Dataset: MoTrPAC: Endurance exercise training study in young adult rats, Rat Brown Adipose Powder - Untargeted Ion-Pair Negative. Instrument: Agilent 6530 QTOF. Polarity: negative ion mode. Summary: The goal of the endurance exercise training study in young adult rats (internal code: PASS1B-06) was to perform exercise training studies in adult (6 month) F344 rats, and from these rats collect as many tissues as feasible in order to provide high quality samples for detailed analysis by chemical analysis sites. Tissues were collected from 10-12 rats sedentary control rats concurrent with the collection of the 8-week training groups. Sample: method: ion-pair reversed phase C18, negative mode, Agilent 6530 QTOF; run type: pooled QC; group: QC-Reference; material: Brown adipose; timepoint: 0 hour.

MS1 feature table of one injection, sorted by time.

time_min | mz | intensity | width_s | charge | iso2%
0.15 | 632.928 | 2.2e3 | 7 | - | -
0.23 | 464.985 | 2.8e3 | 46 | - | -
0.25 | 438.963 | 2.5e3 | 7 | - | -
0.25 | 358.963 | 2.1e3 | 7 | - | -
0.30 | 238.970 | 2.3e3 | 31 | - | -
0.30 | 478.969 | 1.8e3 | 10 | - | -
0.31 | 562.982 | 2.3e3 | 19 | - | -
0.35 | 119.036 | 3.6e3 | 8 | - | -
0.35 | 103.041 | 2.1e3 | 4 | - | -
0.36 | 87.046 | 2.9e3 | 9 | - | -
0.45 | 594.934 | 2.2e3 | 38 | - | -
0.45 | 442.969 | 2.2e3 | 35 | - | -
0.46 | 572.937 | 2.5e3 | 14 | - | -
0.46 | 640.957 | 2.4e3 | 17 | - | -
0.48 | 540.974 | 3.2e3 | 6 | - | -
0.48 | 578.939 | 2.3e3 | 6 | - | -
0.48 | 700.921 | 1.9e3 | 18 | - | -
0.48 | 632.888 | 1.9e3 | 40 | - | -
0.51 | 438.966 | 2.4e3 | 32 | - | -
0.51 | 694.909 | 1.9e3 | 38 | - | -
0.53 | 638.969 | 3.0e3 | 9 | - | -
0.53 | 734.909 | 1.9e3 | 47 | - | -
0.53 | 540.927 | 1.8e3 | 13 | - | -
0.55 | 450.923 | 3.1e3 | 19 | - | -
0.55 | 622.972 | 2.7e3 | 28 | - | -
0.60 | 528.904 | 2.6e3 | 37 | - | -
0.61 | 616.928 | 3.3e3 | 40 | - | -
0.61 | 484.971 | 2.2e3 | 32 | - | -
0.61 | 478.974 | 1.8e3 | 7 | - | -
0.63 | 656.942 | 2.2e3 | 10 | - | -
0.65 | 634.884 | 2.2e3 | 9 | - | -
0.66 | 578.928 | 1.7e3 | 12 | - | -
0.68 | 370.919 | 2.4e3 | 14 | - | -
0.68 | 642.947 | 1.9e3 | 22 | - | -
0.71 | 650.930 | 1.8e3 | 22 | - | -
0.73 | 545.010 | 2.3e3 | 16 | - | -
0.73 | 716.918 | 1.8e3 | 15 | - | -
0.75 | 534.923 | 3.6e3 | 24 | - | -
0.75 | 450.920 | 2.5e3 | 19 | - | -
0.75 | 622.969 | 2.3e3 | 15 | - | -
